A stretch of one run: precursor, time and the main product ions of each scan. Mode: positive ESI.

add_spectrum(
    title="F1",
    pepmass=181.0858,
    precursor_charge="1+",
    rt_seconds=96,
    x=[65.039, 84.960, 85.029, 91.055, 93.070, 95.049, 103.054, 110.036, 121.065, 125.060, 138.067, 149.059, 152.951, 153.054, 157.011, 166.062, 171.065, 181.086],
    rel_int=[0.09, 0.13, 0.06, 0.24, 0.39, 0.06, 0.13, 0.07, 0.52, 0.09, 0.06, 0.18, 0.11, 0.07, 0.06, 0.36, 0.15, 1.00]
)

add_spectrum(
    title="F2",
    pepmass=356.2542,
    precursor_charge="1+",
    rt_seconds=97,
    x=[63.898, 85.065, 96.081, 113.060, 114.091, 131.118, 190.122, 208.133, 227.175, 244.202],
    rel_int=[0.10, 0.11, 0.07, 0.09, 1.00, 0.09, 0.06, 0.18, 0.12, 0.05]
)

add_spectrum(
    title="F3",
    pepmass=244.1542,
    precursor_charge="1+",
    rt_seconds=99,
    x=[85.065, 113.060, 114.091, 132.102],
    rel_int=[0.71, 0.43, 1.00, 0.16]
)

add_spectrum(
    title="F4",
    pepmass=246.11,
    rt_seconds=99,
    x=[85.065, 114.091, 115.095, 134.920, 162.055, 167.954, 174.055, 175.058, 185.964, 186.055, 186.927, 210.091, 228.102, 229.105, 246.112],
    rel_int=[0.07, 0.06, 0.04, 0.05, 0.18, 0.13, 1.00, 0.06, 0.19, 0.10, 0.08, 0.06, 0.95, 0.06, 0.31]
)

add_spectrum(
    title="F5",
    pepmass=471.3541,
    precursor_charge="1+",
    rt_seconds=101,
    x=[63.895, 63.899, 96.081, 113.107, 114.091, 132.102, 209.165, 226.191, 227.175, 228.159, 245.186, 322.249, 340.259, 341.242, 358.270, 453.343, 454.329, 471.354],
    rel_int=[0.11, 0.27, 0.22, 0.08, 1.00, 0.12, 0.41, 0.09, 0.58, 0.82, 0.56, 0.31, 0.29, 0.36, 0.61, 0.34, 0.16, 0.55]
)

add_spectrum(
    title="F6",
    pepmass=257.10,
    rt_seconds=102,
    x=[61.011, 64.047, 64.050, 90.948, 101.950, 134.956, 150.951, 152.966, 168.961, 178.946, 196.956, 197.974, 234.951, 257.100],
    rel_int=[0.05, 0.05, 0.41, 0.04, 0.07, 1.00, 0.81, 0.41, 0.17, 0.52, 0.31, 0.06, 0.04, 0.37]
)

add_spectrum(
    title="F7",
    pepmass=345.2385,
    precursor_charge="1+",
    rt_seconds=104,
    x=[63.968, 96.081, 114.091, 132.102, 227.175, 228.159, 245.186, 327.227],
    rel_int=[0.11, 0.06, 1.00, 0.17, 0.10, 0.57, 0.17, 0.22]
)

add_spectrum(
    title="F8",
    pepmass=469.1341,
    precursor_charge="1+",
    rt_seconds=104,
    x=[63.928, 63.932, 127.039, 139.039, 153.018, 154.062, 245.082, 317.084, 469.130],
    rel_int=[0.31, 0.06, 0.04, 0.04, 1.00, 0.21, 0.10, 0.14, 0.10]
)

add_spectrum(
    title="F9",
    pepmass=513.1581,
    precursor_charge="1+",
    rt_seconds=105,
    x=[63.895, 63.899, 155.032, 169.047, 181.050, 197.040, 257.063, 271.079, 287.074, 317.083, 343.101, 359.095, 513.158],
    rel_int=[0.11, 0.07, 0.02, 0.05, 0.02, 0.01, 0.01, 0.02, 0.01, 0.01, 0.02, 0.11, 1.00]
)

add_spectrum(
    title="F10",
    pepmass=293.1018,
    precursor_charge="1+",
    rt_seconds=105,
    x=[55.018, 61.011, 114.091, 121.065, 145.065, 146.072, 151.075, 173.059, 174.067, 177.091, 190.062, 192.962, 202.062, 204.078, 205.085, 210.971, 218.057, 233.081],
    rel_int=[0.07, 0.07, 0.22, 0.09, 0.07, 0.15, 0.97, 0.19, 0.27, 0.62, 0.16, 0.21, 0.15, 0.09, 0.88, 0.09, 0.54, 1.00]
)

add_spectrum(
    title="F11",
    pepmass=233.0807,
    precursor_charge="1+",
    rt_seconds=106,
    x=[55.018, 55.935, 90.948, 132.958, 145.065, 146.072, 150.968, 151.075, 162.067, 173.059, 174.067, 177.091, 189.054, 190.062, 202.062, 205.086, 218.057, 233.081],
    rel_int=[0.06, 0.10, 0.08, 0.08, 0.15, 0.18, 0.10, 1.00, 0.06, 0.08, 0.14, 0.36, 0.06, 0.14, 0.07, 0.63, 0.13, 0.50]
)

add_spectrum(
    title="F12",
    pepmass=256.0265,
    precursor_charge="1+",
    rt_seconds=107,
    x=[55.055, 55.935, 132.958, 133.959, 134.956, 150.951, 150.969, 152.966, 152.999, 168.961, 171.010, 172.989, 178.945, 191.000, 196.957, 196.989, 215.000, 233.011],
    rel_int=[0.24, 0.05, 1.00, 0.10, 0.41, 0.35, 0.94, 0.16, 0.43, 0.04, 0.17, 0.14, 0.17, 0.05, 0.12, 0.41, 0.54, 0.11]
)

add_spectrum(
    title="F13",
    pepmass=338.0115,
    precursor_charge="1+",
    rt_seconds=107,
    x=[55.935, 118.942, 132.958, 136.953, 150.968, 160.953, 170.002, 172.989, 177.956, 178.963, 188.013, 190.999, 200.985, 217.986, 218.994, 232.001, 259.998, 297.146],
    rel_int=[0.26, 0.08, 0.07, 0.12, 0.07, 0.13, 1.00, 0.09, 0.40, 0.41, 0.47, 0.10, 0.14, 0.06, 0.12, 0.15, 0.13, 0.06]
)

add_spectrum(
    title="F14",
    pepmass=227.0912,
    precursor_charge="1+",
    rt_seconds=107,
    x=[93.070, 121.065, 122.068, 140.047, 149.060, 155.070, 159.055, 177.054, 178.058, 181.086, 209.081],
    rel_int=[0.09, 0.86, 0.04, 0.16, 0.29, 0.10, 0.07, 1.00, 0.08, 0.48, 0.06]
)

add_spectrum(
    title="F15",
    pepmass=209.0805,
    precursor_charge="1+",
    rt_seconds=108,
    x=[91.054, 93.070, 103.054, 121.065, 122.068, 131.086, 149.024, 149.060, 149.096, 159.055, 177.054, 178.059, 185.927, 185.964, 203.938],
    rel_int=[0.04, 0.12, 0.04, 1.00, 0.04, 0.04, 0.05, 0.33, 0.04, 0.08, 0.78, 0.06, 0.06, 0.04, 0.20]
)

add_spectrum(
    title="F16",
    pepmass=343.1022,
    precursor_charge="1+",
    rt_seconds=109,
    x=[63.955, 69.034, 81.034, 85.029, 140.047, 155.070, 181.049],
    rel_int=[0.19, 0.06, 0.09, 0.05, 0.11, 0.06, 1.00]
)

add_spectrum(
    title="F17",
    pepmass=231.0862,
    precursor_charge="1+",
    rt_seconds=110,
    x=[69.034, 83.086, 87.044, 129.055],
    rel_int=[1.00, 0.08, 0.33, 0.35]
)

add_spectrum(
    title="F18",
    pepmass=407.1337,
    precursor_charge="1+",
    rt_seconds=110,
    x=[81.034, 105.070, 107.086, 109.029, 119.086, 127.039, 135.080, 143.085, 145.101, 157.101, 161.096, 173.096, 185.096, 189.091, 197.096, 201.090, 263.091, 343.117],
    rel_int=[0.24, 0.27, 0.49, 0.90, 0.38, 0.30, 0.30, 0.35, 0.87, 0.32, 0.40, 0.60, 0.25, 0.34, 0.24, 0.25, 1.00, 0.27]
)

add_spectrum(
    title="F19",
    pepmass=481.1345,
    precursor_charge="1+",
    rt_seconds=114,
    x=[63.986, 85.029, 103.039, 153.018, 209.081, 221.082, 247.097, 255.049, 275.091],
    rel_int=[0.11, 0.06, 0.05, 1.00, 0.05, 0.04, 0.10, 0.06, 0.14]
)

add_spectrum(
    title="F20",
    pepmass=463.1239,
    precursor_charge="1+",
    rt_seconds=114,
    x=[153.018, 221.080, 232.073, 247.096, 275.091, 446.263],
    rel_int=[1.00, 0.04, 0.05, 0.15, 0.21, 0.07]
)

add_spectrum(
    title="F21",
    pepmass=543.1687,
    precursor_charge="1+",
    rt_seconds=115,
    x=[153.018, 155.032, 169.047, 185.081, 191.031, 192.039, 206.055, 207.063, 213.037, 271.080, 287.075, 317.085, 343.100, 359.095, 360.098, 411.127, 513.122, 543.169],
    rel_int=[0.07, 0.05, 0.11, 0.04, 0.02, 0.02, 0.04, 0.02, 0.02, 0.02, 0.02, 0.03, 0.04, 0.20, 0.02, 0.04, 0.12, 1.00]
)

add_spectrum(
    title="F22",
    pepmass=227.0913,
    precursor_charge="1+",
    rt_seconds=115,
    x=[109.065, 114.092, 135.044, 137.059, 139.075, 152.047, 155.070, 163.039, 166.062, 167.070, 178.062, 181.086, 183.065, 195.065, 196.073, 209.081],
    rel_int=[0.07, 0.16, 0.08, 0.08, 0.22, 0.12, 0.08, 0.06, 0.25, 1.00, 0.77, 0.20, 0.08, 0.16, 0.07, 0.28]
)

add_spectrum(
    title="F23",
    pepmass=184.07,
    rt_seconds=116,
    x=[110.037, 125.060, 141.054, 153.054, 154.062, 169.049, 170.057],
    rel_int=[0.05, 0.48, 0.07, 1.00, 0.37, 0.51, 0.06]
)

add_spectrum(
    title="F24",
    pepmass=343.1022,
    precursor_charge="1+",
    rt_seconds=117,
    x=[69.034, 81.034, 85.029, 109.029, 140.047, 155.070, 181.049],
    rel_int=[0.06, 0.20, 0.06, 0.08, 0.10, 0.06, 1.00]
)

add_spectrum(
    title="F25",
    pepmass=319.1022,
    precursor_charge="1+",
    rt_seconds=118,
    x=[57.034, 64.912, 67.055, 69.034, 73.029, 81.034, 85.029, 87.044, 97.029, 99.044, 109.102, 125.060, 127.039, 157.050, 181.049, 199.133, 200.136, 244.003],
    rel_int=[0.05, 0.04, 0.04, 0.27, 0.05, 0.04, 0.18, 0.07, 0.78, 0.05, 0.05, 0.05, 0.07, 0.19, 0.08, 1.00, 0.07, 0.04]
)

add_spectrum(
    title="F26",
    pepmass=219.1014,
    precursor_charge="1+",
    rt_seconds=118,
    x=[129.070, 131.085, 134.956, 141.070, 150.951, 157.065, 158.072, 159.080, 169.064, 174.067, 175.075, 186.067, 189.091, 190.094, 191.107, 192.961, 201.091, 219.101],
    rel_int=[0.14, 0.30, 0.05, 0.16, 0.05, 0.17, 0.06, 0.27, 0.14, 0.50, 0.11, 0.09, 1.00, 0.08, 0.05, 0.08, 0.36, 0.37]
)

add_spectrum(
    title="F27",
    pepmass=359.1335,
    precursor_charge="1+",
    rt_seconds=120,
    x=[69.034, 73.029, 81.034, 85.029, 97.029, 99.044, 103.039, 109.029, 114.091, 127.039, 145.049, 151.075, 179.071, 187.060, 191.070, 206.057, 217.085, 245.081],
    rel_int=[0.86, 0.14, 0.97, 0.74, 0.38, 0.31, 0.55, 1.00, 0.29, 0.81, 0.11, 0.11, 0.25, 0.32, 0.12, 0.11, 0.24, 0.50]
)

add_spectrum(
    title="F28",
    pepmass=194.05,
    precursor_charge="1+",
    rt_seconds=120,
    x=[133.028, 134.032, 137.060, 145.028, 149.060, 165.055, 177.055, 178.026, 179.029, 194.053],
    rel_int=[1.00, 0.15, 0.18, 0.05, 0.13, 0.20, 0.05, 0.43, 0.07, 0.96]
)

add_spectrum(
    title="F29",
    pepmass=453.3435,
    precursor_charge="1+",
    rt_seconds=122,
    x=[83.086, 96.081, 100.112, 114.092, 128.071, 139.087, 182.154, 209.165, 210.149, 211.153, 226.191, 227.175, 228.160, 322.247, 326.280, 336.227, 435.333, 453.343],
    rel_int=[0.05, 0.08, 0.81, 0.16, 0.07, 0.08, 0.16, 1.00, 0.86, 0.06, 0.26, 0.10, 0.12, 0.06, 0.20, 0.18, 0.23, 0.55]
)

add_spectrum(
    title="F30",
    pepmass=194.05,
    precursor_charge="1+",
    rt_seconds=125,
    x=[133.028, 134.031, 135.044, 137.060, 149.060, 165.055, 177.054, 178.026, 179.029, 194.053],
    rel_int=[1.00, 0.13, 0.04, 0.19, 0.09, 0.20, 0.07, 0.52, 0.08, 0.94]
)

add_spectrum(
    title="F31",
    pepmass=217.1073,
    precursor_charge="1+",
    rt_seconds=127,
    x=[55.055, 83.050, 85.065, 87.045, 89.024, 89.060, 101.060, 111.044, 127.076, 129.055, 155.070, 156.074, 157.011, 173.081, 217.107],
    rel_int=[0.10, 0.18, 0.05, 0.04, 0.05, 0.09, 0.15, 0.64, 0.08, 0.09, 1.00, 0.04, 0.06, 0.42, 0.20]
)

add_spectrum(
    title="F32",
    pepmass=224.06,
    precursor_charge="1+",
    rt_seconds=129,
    x=[62.019, 71.930, 107.049, 135.044, 155.974, 162.031, 163.039, 164.042, 165.006, 177.956, 179.033, 190.026, 191.030, 195.065, 207.028, 208.036, 209.040, 224.063],
    rel_int=[0.24, 0.04, 0.32, 0.14, 0.06, 0.14, 0.49, 0.09, 0.05, 0.03, 0.07, 0.71, 0.19, 0.09, 0.15, 0.85, 0.21, 1.00]
)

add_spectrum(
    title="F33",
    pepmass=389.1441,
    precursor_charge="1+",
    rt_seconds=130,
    x=[53.039, 61.029, 69.034, 81.034, 85.029, 97.029, 99.044, 109.029, 127.039, 153.054, 169.049, 170.057, 184.073, 185.081, 187.060, 209.081, 236.067, 275.091],
    rel_int=[0.14, 0.10, 0.50, 0.62, 0.46, 0.30, 0.21, 0.91, 0.62, 0.54, 0.14, 0.37, 0.10, 1.00, 0.20, 0.11, 0.10, 0.13]
)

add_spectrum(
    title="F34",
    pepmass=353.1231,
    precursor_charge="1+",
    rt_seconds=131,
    x=[103.039, 183.065, 191.070, 192.078, 204.078, 206.057, 208.073, 221.081, 223.096, 232.073, 236.068, 237.075, 244.073, 247.096, 249.076, 275.091, 278.078, 293.102],
    rel_int=[0.22, 0.30, 0.18, 0.27, 0.20, 0.29, 0.17, 0.74, 0.22, 0.37, 0.89, 0.20, 0.26, 0.93, 0.24, 1.00, 0.24, 0.35]
)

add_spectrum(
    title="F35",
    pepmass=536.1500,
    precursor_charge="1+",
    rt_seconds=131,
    x=[140.047, 155.070, 181.049, 182.053, 193.050, 194.053],
    rel_int=[0.05, 0.05, 1.00, 0.15, 0.26, 0.04]
)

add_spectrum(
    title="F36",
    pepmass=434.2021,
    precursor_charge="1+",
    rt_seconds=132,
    x=[68.059, 85.029, 96.081, 109.028, 114.091, 127.039, 145.061, 153.055, 185.081, 187.060],
    rel_int=[0.04, 0.07, 0.06, 0.06, 0.24, 0.05, 0.05, 0.23, 1.00, 0.06]
)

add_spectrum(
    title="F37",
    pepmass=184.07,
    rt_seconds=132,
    x=[110.037, 125.060, 141.055, 153.055, 154.062, 169.050, 170.057],
    rel_int=[0.05, 0.48, 0.06, 1.00, 0.38, 0.40, 0.07]
)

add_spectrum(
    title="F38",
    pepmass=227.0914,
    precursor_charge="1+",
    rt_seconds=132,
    x=[97.065, 109.065, 114.091, 135.044, 137.060, 139.075, 152.047, 155.070, 163.039, 166.062, 167.070, 178.062, 181.086, 183.066, 194.060, 195.065, 196.073, 209.081],
    rel_int=[0.13, 0.08, 0.07, 0.08, 0.09, 0.25, 0.12, 0.09, 0.08, 0.28, 1.00, 0.83, 0.21, 0.09, 0.06, 0.16, 0.07, 0.31]
)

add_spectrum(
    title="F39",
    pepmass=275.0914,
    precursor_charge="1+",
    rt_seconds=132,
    x=[187.075, 188.084, 189.054, 199.039, 203.070, 204.078, 214.062, 215.071, 216.078, 217.050, 219.102, 232.073, 242.057, 244.073, 245.045, 247.097, 260.068, 275.091],
    rel_int=[0.12, 0.15, 0.19, 0.11, 0.12, 0.45, 0.13, 0.15, 0.39, 0.79, 0.19, 0.79, 0.11, 0.20, 0.31, 1.00, 0.12, 0.41]
)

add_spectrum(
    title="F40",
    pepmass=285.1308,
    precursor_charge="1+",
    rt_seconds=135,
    x=[94.935, 97.995, 114.092, 133.100, 221.060, 225.092, 229.092, 229.869, 247.103, 253.085, 285.131],
    rel_int=[0.04, 0.04, 0.61, 0.05, 0.06, 0.07, 0.26, 0.07, 0.18, 0.49, 1.00]
)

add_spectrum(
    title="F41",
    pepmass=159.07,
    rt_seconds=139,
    x=[55.935, 57.034, 72.938, 73.945, 88.969, 89.940, 90.948, 106.992, 107.951, 114.972, 117.935, 117.960, 125.003, 125.961, 128.951, 135.945, 146.961, 153.956],
    rel_int=[0.74, 0.24, 0.16, 0.08, 0.14, 0.07, 0.17, 0.23, 0.16, 0.15, 0.08, 0.10, 0.23, 0.09, 1.00, 0.49, 0.26, 0.17]
)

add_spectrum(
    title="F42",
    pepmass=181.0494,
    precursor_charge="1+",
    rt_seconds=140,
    x=[65.039, 67.055, 82.042, 85.029, 93.034, 95.050, 97.065, 110.036, 111.045, 121.102, 125.060, 138.031, 142.026, 153.055, 157.011, 171.065, 174.985, 181.049],
    rel_int=[0.13, 0.06, 0.04, 0.11, 0.04, 0.03, 0.05, 0.06, 0.04, 0.02, 0.06, 0.04, 0.05, 0.12, 0.02, 0.21, 0.03, 1.00]
)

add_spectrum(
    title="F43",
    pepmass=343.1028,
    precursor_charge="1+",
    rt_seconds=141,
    x=[69.034, 81.034, 85.029, 109.029, 140.047, 155.070, 181.049],
    rel_int=[0.06, 0.18, 0.06, 0.08, 0.11, 0.07, 1.00]
)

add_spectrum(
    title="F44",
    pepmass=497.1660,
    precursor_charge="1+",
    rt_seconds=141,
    x=[114.091, 139.039, 154.062, 155.066, 181.049, 182.053, 217.085, 497.164],
    rel_int=[0.08, 0.19, 0.80, 0.14, 1.00, 0.08, 0.04, 0.14]
)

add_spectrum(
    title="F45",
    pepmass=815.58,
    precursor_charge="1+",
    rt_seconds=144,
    x=[659.200, 676.073, 775.321, 815.581],
    rel_int=[0.01, 0.01, 0.01, 1.00]
)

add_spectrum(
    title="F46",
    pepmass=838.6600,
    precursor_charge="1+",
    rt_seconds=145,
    x=[96.081, 114.091, 209.165, 226.191, 228.159, 322.248, 323.255, 339.275, 341.242, 435.332, 436.335, 452.357, 454.325, 548.421, 661.499, 774.587, 792.597, 793.598],
    rel_int=[0.22, 1.00, 0.73, 0.21, 0.49, 0.83, 0.19, 0.26, 0.42, 0.50, 0.15, 0.16, 0.16, 0.22, 0.15, 0.17, 0.35, 0.33]
)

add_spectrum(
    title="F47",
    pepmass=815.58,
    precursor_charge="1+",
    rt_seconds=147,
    x=[101.859, 212.775, 296.927, 560.192, 815.580],
    rel_int=[0.01, 0.01, 0.01, 0.01, 1.00]
)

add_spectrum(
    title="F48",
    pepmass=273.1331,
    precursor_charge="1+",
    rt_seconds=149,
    x=[55.055, 69.070, 83.086, 111.081, 129.091, 139.075, 157.086, 175.096],
    rel_int=[0.16, 0.15, 1.00, 0.37, 0.05, 0.05, 0.14, 0.14]
)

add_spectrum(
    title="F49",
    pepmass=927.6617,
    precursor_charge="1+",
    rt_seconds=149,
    x=[65.531, 927.662],
    rel_int=[0.01, 1.00]
)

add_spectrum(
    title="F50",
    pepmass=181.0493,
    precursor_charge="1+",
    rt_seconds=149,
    x=[64.002, 65.039, 67.055, 82.042, 85.029, 93.034, 95.049, 97.065, 108.021, 110.037, 111.045, 121.101, 125.060, 138.031, 142.026, 153.055, 171.065, 181.050],
    rel_int=[0.03, 0.13, 0.06, 0.04, 0.09, 0.05, 0.02, 0.05, 0.02, 0.07, 0.03, 0.02, 0.06, 0.05, 0.04, 0.17, 0.18, 1.00]
)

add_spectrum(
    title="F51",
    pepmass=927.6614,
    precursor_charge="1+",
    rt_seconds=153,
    x=[927.661],
    rel_int=[1.00]
)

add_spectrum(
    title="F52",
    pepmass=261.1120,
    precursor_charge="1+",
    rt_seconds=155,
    x=[131.086, 141.070, 157.064, 159.080, 169.064, 170.073, 174.068, 175.075, 186.067, 189.091, 191.106, 201.091, 202.094, 219.101, 220.105, 261.111],
    rel_int=[0.06, 0.10, 0.05, 0.11, 0.10, 0.05, 0.08, 0.04, 0.14, 0.45, 0.06, 1.00, 0.06, 0.61, 0.04, 0.08]
)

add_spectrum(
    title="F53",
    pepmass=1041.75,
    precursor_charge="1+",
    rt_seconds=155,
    x=[1040.746, 1041.748],
    rel_int=[0.89, 1.00]
)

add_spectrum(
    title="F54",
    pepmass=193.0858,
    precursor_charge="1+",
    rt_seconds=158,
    x=[91.054, 147.080, 175.075, 176.078, 193.086],
    rel_int=[0.04, 0.26, 1.00, 0.06, 0.16]
)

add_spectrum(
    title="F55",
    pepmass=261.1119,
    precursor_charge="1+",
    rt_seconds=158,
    x=[64.073, 131.085, 141.070, 157.064, 159.080, 169.064, 170.072, 174.067, 175.075, 186.067, 189.054, 189.091, 191.106, 201.091, 202.094, 219.101, 261.110],
    rel_int=[0.11, 0.06, 0.09, 0.05, 0.10, 0.11, 0.07, 0.08, 0.04, 0.16, 0.18, 0.39, 0.05, 1.00, 0.07, 0.63, 0.09]
)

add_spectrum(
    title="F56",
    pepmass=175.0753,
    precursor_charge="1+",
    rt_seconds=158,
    x=[69.070, 91.054, 105.070, 107.049, 115.054, 117.070, 119.049, 119.085, 129.070, 132.057, 133.065, 133.101, 135.080, 147.080, 148.083, 160.052, 175.075],
    rel_int=[0.05, 0.63, 0.08, 0.10, 0.11, 0.22, 0.04, 0.34, 0.05, 0.21, 0.05, 0.18, 0.05, 1.00, 0.06, 0.18, 0.56]
)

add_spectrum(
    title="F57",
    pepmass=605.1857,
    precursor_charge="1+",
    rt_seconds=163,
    x=[114.092, 167.033, 179.070, 187.037, 202.061, 220.035, 221.042, 247.058, 262.082, 263.089, 365.084, 605.187],
    rel_int=[0.12, 0.04, 0.06, 0.10, 0.23, 0.16, 0.06, 0.05, 1.00, 0.76, 0.30, 0.62]
)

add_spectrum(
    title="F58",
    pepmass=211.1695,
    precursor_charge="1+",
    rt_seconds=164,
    x=[71.050, 79.055, 81.070, 93.071, 95.086, 99.045, 99.081, 105.070, 107.086, 119.086, 123.117, 125.096, 133.102, 135.117, 137.060, 153.127, 175.148, 193.159],
    rel_int=[0.51, 0.10, 0.16, 0.08, 0.16, 0.07, 0.08, 0.31, 1.00, 0.12, 0.09, 0.14, 0.15, 0.32, 0.19, 0.07, 0.19, 0.08]
)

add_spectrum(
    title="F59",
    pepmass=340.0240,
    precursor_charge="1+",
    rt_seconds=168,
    x=[114.091, 145.028, 177.054, 181.086, 209.165, 223.976, 225.991, 228.159, 236.013, 237.991, 238.999, 251.971, 252.008, 256.002, 257.010, 264.980, 280.002],
    rel_int=[0.62, 0.06, 0.16, 0.11, 0.04, 0.04, 0.04, 0.04, 1.00, 0.21, 0.54, 0.39, 0.27, 0.35, 0.25, 0.14, 0.13]
)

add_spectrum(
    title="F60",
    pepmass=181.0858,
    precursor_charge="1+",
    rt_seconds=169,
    x=[91.054, 93.070, 95.049, 103.054, 110.036, 119.049, 120.057, 121.065, 125.059, 137.059, 138.067, 148.051, 149.059, 151.039, 153.054, 165.054, 166.062, 181.085],
    rel_int=[0.22, 0.38, 0.04, 0.15, 0.03, 0.07, 0.04, 0.51, 0.05, 0.03, 0.07, 0.06, 0.14, 0.04, 0.05, 0.04, 0.37, 1.00]
)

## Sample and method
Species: Euphorbiaceae
Acquired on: Q-Exactive Plus
Study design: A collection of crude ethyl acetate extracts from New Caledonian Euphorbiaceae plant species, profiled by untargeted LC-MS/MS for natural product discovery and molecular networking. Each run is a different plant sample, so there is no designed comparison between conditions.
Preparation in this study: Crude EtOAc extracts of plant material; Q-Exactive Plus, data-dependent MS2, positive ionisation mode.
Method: Q-Exactive Plus, ddMS2, positive mode
Setting: New Caledonia
Material: plant crude extract
Extract: ethyl acetate
Project: New Caledonian Euphorbiaceae part1
Tags: euphorbiaceae, new-caledonia
